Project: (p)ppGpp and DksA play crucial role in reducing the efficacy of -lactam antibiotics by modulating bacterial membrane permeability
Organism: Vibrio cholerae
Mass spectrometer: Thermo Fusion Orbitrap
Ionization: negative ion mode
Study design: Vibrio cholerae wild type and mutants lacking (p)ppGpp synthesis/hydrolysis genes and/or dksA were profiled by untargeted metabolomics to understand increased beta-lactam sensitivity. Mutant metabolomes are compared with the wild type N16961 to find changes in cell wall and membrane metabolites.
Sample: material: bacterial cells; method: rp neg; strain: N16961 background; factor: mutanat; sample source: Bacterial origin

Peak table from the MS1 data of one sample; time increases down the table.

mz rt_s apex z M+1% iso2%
246.9550 85 1.2e4 - - -
256.0045 85 1.2e4 - - -
380.9402 85 1.1e4 - - -
302.9240 85 9.6e3 - - -
352.9065 85 8.9e3 - - -
333.9819 85 8.4e3 - - -
308.9584 85 8.1e3 - - -
166.0509 85 7.9e3 - - -
224.9089 85 7.6e3 - - -
85.0293 85 7.3e3 - - -
292.0443 85 6.6e3 - - -
221.9500 85 6.3e3 - - -
230.9825 85 6.0e3 - - -
329.8386 85 4.5e3 - - -
168.8870 85 4.2e3 - - -
150.9343 85 3.1e3 - - -
245.9470 86 3.0e4 - - -
241.8991 86 2.0e4 - - -
169.0118 86 1.5e4 - - -
236.9994 86 1.2e4 - - -
204.9885 86 7.9e3 - - -
148.9389 86 7.0e3 - - -
246.8645 86 6.0e3 - - -
216.9935 86 5.6e3 - - -
201.9571 86 5.3e3 - - -
153.8998 86 5.0e3 - - -
528.9552 86 4.2e3 - - -
304.8695 86 3.4e3 - - -
156.0301 88 1.5e4 - - -
261.8511 88 1.4e4 - - -
232.9320 88 1.4e4 - - -
224.8270 88 1.3e4 - - -
194.9884 88 5.7e3 - - -
177.8447 88 4.5e3 - - -
292.8703 88 4.2e3 - - -
161.8756 88 3.4e3 - - -
213.0017 90 1.4e4 - - -
90.9933 90 1.1e4 - - -
211.9145 90 5.9e3 - - -
184.9547 90 5.1e3 - - -
511.7926 90 4.7e3 - - -
172.8301 90 3.9e3 - - -
232.9445 90 3.5e3 - - -
291.8651 90 3.4e3 - - -
343.9062 90 3.1e3 - - -
179.9362 92 3.2e4 - - -
226.9093 92 2.1e4 - - -
260.9165 92 1.5e4 - - -
309.8565 92 1.2e4 - - -
275.9187 92 1.1e4 - - -
173.0086 92 1.1e4 - - -
199.9414 92 1.0e4 - - -
275.9063 92 1.0e4 - - -
102.9333 92 8.8e3 - - -
213.8832 92 6.6e3 - - -
262.9119 92 6.5e3 - - -
219.9312 92 6.1e3 - - -
189.8612 92 4.9e3 - - -
90.7736 92 4.2e3 - - -
212.8847 92 4.2e3 - - -
247.8849 92 4.2e3 - - -
166.9242 92 3.9e3 - - -
297.8274 92 3.3e3 - - -
216.8804 93 2.1e4 - - -
280.9893 93 1.7e4 - - -
143.9353 93 1.4e4 - - -
197.8898 93 1.3e4 - - -
250.1329 93 1.3e4 - - -
103.9200 93 1.3e4 - - -
130.0508 93 1.2e4 - - -
163.8973 93 1.1e4 - - -
275.9975 93 1.1e4 - - -
279.9081 93 9.9e3 - - -
136.8629 93 8.9e3 - - -
182.9193 93 8.5e3 - - -
119.9074 93 8.2e3 - - -
302.8989 93 7.3e3 - - -
228.9047 93 7.2e3 - - -
287.9416 93 7.1e3 - - -
170.8332 93 6.7e3 - - -
229.9372 93 6.1e3 - - -
274.9724 93 5.7e3 - - -
167.0210 93 5.7e3 - - -
197.8522 93 4.8e3 - - -
340.9932 93 4.2e3 - - -
155.8655 93 4.1e3 - - -
326.8469 93 3.9e3 - - -
193.8156 93 3.7e3 - - -
259.0073 95 2.4e4 - - -
357.9244 95 2.2e4 - - -
134.8647 95 2.1e4 - - -
205.9359 95 2.0e4 - - -
203.1038 95 1.1e4 - - -
146.9613 95 1.1e4 - - -
149.0454 95 8.6e3 - - -
245.1144 95 8.4e3 - - -
186.8976 95 7.0e3 - - -
290.9451 95 6.6e3 - - -
311.8520 95 6.5e3 - - -
247.8925 95 6.3e3 - - -
306.9270 95 5.5e3 - - -
312.9269 95 5.5e3 - - -
263.9574 95 5.4e3 - - -
252.1299 95 5.1e3 - - -
608.0802 95 4.9e3 - - -
195.8552 95 4.6e3 - - -
143.8650 95 4.4e3 - - -
232.9884 95 4.4e3 - - -
270.9605 95 4.3e3 - - -
104.9283 95 3.4e3 - - -
221.0667 97 2.9e4 - - -
113.0242 97 1.6e4 - - -
307.8562 97 1.5e4 - - -
277.1520 97 1.5e4 - - -
236.9266 97 1.3e4 - - -
198.9364 97 1.2e4 - - -
323.9004 97 1.1e4 - - -
129.9362 97 1.1e4 - - -
123.9463 97 1.1e4 - - -
284.0626 97 8.2e3 - - -
234.8558 97 8.0e3 - - -
369.8439 97 6.2e3 - - -
169.8337 97 6.1e3 - - -
223.9629 97 6.1e3 - - -
194.8556 97 6.0e3 - - -
91.2348 97 5.9e3 - - -
392.8682 97 5.2e3 - - -
161.9135 97 4.9e3 - - -
203.8444 97 4.7e3 - - -
343.8937 97 4.3e3 - - -
437.8315 97 4.2e3 - - -
226.8240 97 4.2e3 - - -
259.0407 97 4.1e3 - - -
209.9269 97 3.3e3 - - -
209.8338 99 1.9e4 - - -
127.8701 99 1.7e4 - - -
348.8593 99 1.5e4 - - -
243.0624 99 1.3e4 - - -
164.9474 99 1.1e4 - - -
132.9233 99 1.0e4 - - -
189.8706 99 9.6e3 - - -
259.9338 99 7.3e3 - - -
295.9055 99 6.2e3 - - -
350.8584 99 5.8e3 - - -
156.8947 99 5.2e3 - - -
244.8847 99 4.9e3 - - -
199.8869 99 4.6e3 - - -
554.8336 99 4.5e3 - - -
282.8801 99 4.2e3 - - -
173.0567 99 3.4e3 - - -
144.9233 100 2.3e4 - - -
118.9267 100 1.7e4 - - -
187.8736 100 1.4e4 - - -
173.9261 100 1.3e4 - - -
88.9879 100 1.1e4 - - -
161.8498 100 9.5e3 - - -
306.9377 100 7.5e3 - - -
214.8926 100 5.8e3 - - -
157.8628 100 5.7e3 - - -
238.9317 100 5.6e3 - - -
213.8732 100 5.3e3 - - -
106.9435 100 5.1e3 - - -
159.8937 100 4.9e3 - - -
309.8701 100 3.6e3 - - -
186.0020 100 3.3e3 - - -
267.8481 102 3.0e4 - - -
275.8799 102 3.0e4 - - -
229.8743 102 2.8e4 - - -
224.9214 102 2.4e4 - - -
173.0090 102 2.1e4 - - -
231.8714 102 1.1e4 - - -
272.9581 102 9.5e3 - - -
179.9811 102 6.4e3 - - -
269.9065 102 4.9e3 - - -
509.7963 102 4.3e3 - - -
185.9939 102 4.3e3 - - -
193.0353 102 4.2e3 - - -
158.0458 102 3.0e3 - - -
136.0281 104 2.3e4 - - -
220.0089 104 2.2e4 - - -
279.9538 104 2.0e4 - - -
347.9412 104 2.0e4 - - -
181.0367 104 1.6e4 - - -
192.9899 104 1.6e4 - - -
242.8876 104 1.6e4 - - -
287.9965 104 1.5e4 - - -
92.0252 104 1.4e4 - - -
325.9594 104 1.2e4 - - -
219.8627 104 1.1e4 - - -
163.8468 104 1.1e4 - - -
260.9774 104 8.7e3 - - -
292.9882 104 7.8e3 - - -
269.8452 104 6.7e3 - - -
415.9287 104 6.6e3 - - -
171.0080 104 6.6e3 - - -
76.0119 104 6.5e3 - - -
100.0038 104 5.7e3 - - -
231.9436 104 5.0e3 - - -
223.9021 104 4.8e3 - - -
186.9295 104 4.5e3 - - -
